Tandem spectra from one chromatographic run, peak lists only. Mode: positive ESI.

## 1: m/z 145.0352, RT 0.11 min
mz,intensity
84.9599,149
97.0076,74
121.9667,109
122.0192,999

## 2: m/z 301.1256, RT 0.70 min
mz,intensity
70.0654,55
86.0965,96
102.0913,92
187.1080,100
301.1245,999

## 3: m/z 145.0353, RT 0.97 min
mz,intensity
84.9598,137
97.0075,124
118.0651,280
121.9662,49
122.0192,999

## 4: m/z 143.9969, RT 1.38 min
mz,intensity
84.9598,999
97.0077,124
102.9705,148
120.0236,286
120.9807,51
121.9660,83
122.0192,638

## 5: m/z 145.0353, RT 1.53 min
mz,intensity
84.9599,103
97.0076,92
121.9659,88
122.0191,999

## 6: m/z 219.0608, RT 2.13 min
mz,intensity
62.9820,106
133.0241,159
149.0184,117
210.0578,22
219.0605,999

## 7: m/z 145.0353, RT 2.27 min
mz,intensity
84.9597,96
97.0076,82
121.9660,174
122.0192,999

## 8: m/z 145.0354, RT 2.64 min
mz,intensity
84.9599,90
97.0078,94
104.0086,30
121.9661,160
122.0193,999

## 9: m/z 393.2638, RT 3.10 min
mz,intensity
86.0966,90
120.0809,85
141.0682,74
147.1174,73
187.1120,103
201.1252,105
295.2066,79
309.2207,75
321.2213,102
393.2634,999

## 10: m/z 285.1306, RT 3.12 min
mz,intensity
121.0644,134
123.0064,60
145.0643,111
156.9265,60
161.0775,58
222.9724,63
260.2458,80
267.1010,216
285.1319,999

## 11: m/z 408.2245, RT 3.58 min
mz,intensity
62.9466,37
70.0046,34
136.0873,313
181.8984,42
182.0925,999
246.7572,44
408.2227,529

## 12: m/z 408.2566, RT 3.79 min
mz,intensity
51.0758,30
58.9561,33
101.9259,36
128.0529,159
340.7991,47
408.2560,999

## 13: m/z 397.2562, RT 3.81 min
mz,intensity
187.2417,50
240.2924,47
272.1275,279
395.7461,48
397.2562,999

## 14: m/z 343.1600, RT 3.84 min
mz,intensity
136.0756,681
164.0708,999
211.1228,207
225.1397,207
285.1584,775

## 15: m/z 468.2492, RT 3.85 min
mz,intensity
179.0061,33
210.9534,32
211.1738,32
309.6643,32
343.1667,264
344.1730,999
345.1740,62
426.7479,39
468.2507,163

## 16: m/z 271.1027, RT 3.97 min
mz,intensity
80.9480,17
84.9599,17
87.9771,289
159.0658,75
165.8908,19
192.9109,17
229.1463,32
253.1973,64
258.7990,22
271.1029,999

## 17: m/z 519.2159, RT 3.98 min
mz,intensity
62.9822,120
87.9770,928
152.9648,250
164.9206,33
271.1028,651
272.1042,38
293.0842,815
294.0874,33
311.0950,999
376.6606,36

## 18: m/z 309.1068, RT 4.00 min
mz,intensity
64.9776,8
159.0393,212
174.9856,8
228.0489,10
235.0507,36
258.0659,10
276.7849,10
291.0963,19
309.1071,999

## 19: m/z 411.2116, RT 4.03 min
mz,intensity
62.9821,275
64.9777,40
141.8805,20
371.6555,24
389.2339,21
393.2022,44
411.2116,999

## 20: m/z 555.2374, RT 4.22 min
mz,intensity
62.9821,270
87.9770,88
102.9740,86
105.0036,999
127.9695,286
187.0179,298
286.0995,331
289.1132,157
311.0948,838
329.1057,197

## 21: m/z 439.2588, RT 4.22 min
mz,intensity
214.1118,126
232.1220,878
250.1325,452
257.1161,89
275.1273,435
293.1388,95
353.2475,175
371.2582,999
372.2607,119
389.2684,246

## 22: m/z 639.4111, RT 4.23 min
mz,intensity
214.1122,45
232.1221,460
250.1322,182
275.1278,287
353.2480,125
371.2585,999
372.2619,114
389.2685,251
414.2637,134
439.2589,294

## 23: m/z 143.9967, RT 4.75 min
mz,intensity
62.9293,101
79.0182,114
84.9598,418
97.0075,135
102.9703,78
103.9556,63
120.0236,189
121.9661,654
122.0191,999

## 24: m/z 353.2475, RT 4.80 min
mz,intensity
95.0856,84
105.0701,90
119.0852,64
157.1011,83
159.1169,180
185.1318,70
197.1321,82
211.1480,74
335.2360,212
353.2499,999

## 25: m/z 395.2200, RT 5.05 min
mz,intensity
62.9821,403
69.9766,60
77.1028,41
82.9440,40
229.1349,49
242.8983,45
289.1538,91
313.0968,187
395.2178,999

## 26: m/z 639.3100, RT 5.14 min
mz,intensity
211.0582,42
212.0651,191
224.0658,999
225.0699,47
313.1530,150
315.1683,90
335.1338,665
336.1364,91
337.1493,195
347.1347,268

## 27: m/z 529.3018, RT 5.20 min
mz,intensity
124.0758,58
180.1016,509
303.1689,186
334.1395,173
404.2176,999
405.2204,118

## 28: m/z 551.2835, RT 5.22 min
mz,intensity
102.0611,54
144.8815,56
146.0573,219
202.0836,999
261.2850,55
325.1518,471
390.3086,52
509.2982,55

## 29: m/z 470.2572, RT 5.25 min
mz,intensity
80.9481,202
84.0759,34
235.8221,46
429.2307,262
447.2419,999
448.2435,91

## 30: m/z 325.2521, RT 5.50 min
mz,intensity
105.0699,132
145.1010,372
147.1168,980
148.1198,62
161.1331,58
199.1483,86
213.1642,136
215.1798,79
307.2412,212
325.2473,999

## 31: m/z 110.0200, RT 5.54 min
mz,intensity
67.0546,57
72.9374,45
77.9990,50
87.0041,999
96.0091,119

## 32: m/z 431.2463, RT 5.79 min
mz,intensity
54.0270,60
63.0593,84
79.8791,83
244.2939,94
245.1076,96
395.2281,207
413.2350,999
414.2401,105
431.2472,985

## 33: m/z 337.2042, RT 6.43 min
mz,intensity
78.9379,39
103.9495,43
319.1944,183
337.2042,999

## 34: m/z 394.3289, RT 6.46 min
mz,intensity
50.0315,21
80.9480,25
112.9729,28
129.0666,37
299.9694,34
353.1775,170
359.8614,32
377.1960,29
394.3289,999

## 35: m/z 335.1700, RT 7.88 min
mz,intensity
61.9530,53
151.9050,65
209.2596,59
333.1519,343
335.1666,999

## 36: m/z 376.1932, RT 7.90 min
mz,intensity
331.1335,40
333.1510,215
335.1663,999
336.1707,161
353.1744,31

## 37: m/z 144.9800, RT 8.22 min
mz,intensity
62.9294,185
103.9555,123
121.9660,999
144.9820,35

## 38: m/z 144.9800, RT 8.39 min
mz,intensity
62.9294,202
103.9555,129
121.9660,999
144.9820,39

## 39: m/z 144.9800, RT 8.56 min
mz,intensity
62.9294,199
103.9555,125
121.9661,999
144.9820,37

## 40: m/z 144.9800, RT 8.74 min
mz,intensity
62.9294,201
103.9556,124
121.9661,999
144.9822,36

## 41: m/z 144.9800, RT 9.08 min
mz,intensity
62.9294,189
103.9555,125
121.9661,999
144.9820,33

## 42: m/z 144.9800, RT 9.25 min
mz,intensity
62.9294,198
103.9555,125
121.9661,999
144.9820,36

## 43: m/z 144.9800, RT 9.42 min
mz,intensity
62.9294,190
103.9555,121
121.9661,999
144.9821,38

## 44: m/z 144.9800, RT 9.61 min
mz,intensity
62.9294,195
103.9555,130
121.9661,999
144.9820,35

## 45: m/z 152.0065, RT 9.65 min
mz,intensity
69.0452,221
88.0042,999
97.0095,868
111.1105,245
122.1219,273

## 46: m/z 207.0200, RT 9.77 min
mz,intensity
73.9535,45
115.9640,999
116.9720,66
121.1200,38
133.9748,381
165.9903,70
184.0010,175

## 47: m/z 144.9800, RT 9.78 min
mz,intensity
62.9295,175
103.9554,110
121.9661,999
144.9827,48

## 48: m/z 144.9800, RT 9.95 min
mz,intensity
62.9294,197
103.9555,118
121.9660,999

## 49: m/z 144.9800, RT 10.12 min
mz,intensity
62.9295,200
103.9555,123
121.9661,999
144.9820,47

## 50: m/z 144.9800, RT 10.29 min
mz,intensity
62.9294,189
103.9554,102
121.9661,999
144.9821,45

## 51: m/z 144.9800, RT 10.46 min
mz,intensity
62.9295,174
103.9556,124
121.9662,999
144.9822,36

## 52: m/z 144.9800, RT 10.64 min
mz,intensity
62.9295,190
103.9556,104
121.9662,999
144.9823,40

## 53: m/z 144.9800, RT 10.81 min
mz,intensity
62.9295,181
103.9556,119
121.9662,999
144.9823,34

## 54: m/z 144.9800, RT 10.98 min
mz,intensity
62.9295,187
103.9556,117
121.9662,999
144.9823,37

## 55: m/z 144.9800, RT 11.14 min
mz,intensity
62.9295,190
103.9556,122
121.9661,999
144.9823,34

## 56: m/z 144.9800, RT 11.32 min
mz,intensity
62.9294,192
103.9555,121
121.9661,999

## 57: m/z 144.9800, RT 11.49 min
mz,intensity
62.9295,189
103.9556,122
121.9661,999

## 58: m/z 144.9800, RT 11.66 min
mz,intensity
62.9295,194
103.9556,121
121.9662,999
144.9822,31

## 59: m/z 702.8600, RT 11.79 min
mz,intensity
90.9767,604
158.9643,657
226.9516,999
294.9389,33
362.9283,102

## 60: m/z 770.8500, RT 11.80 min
mz,intensity
90.9766,600
158.9641,714
226.9516,999
362.9276,120

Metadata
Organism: Rattus norvegicus
Instrument: Q Exactive
Extract: 50% MeOH
Method: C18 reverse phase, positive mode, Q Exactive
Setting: site NY
Material: cecum
Study: CMI - SEED - Cecum Metabolomics
Keywords: rat, cecum, SEED, CMI
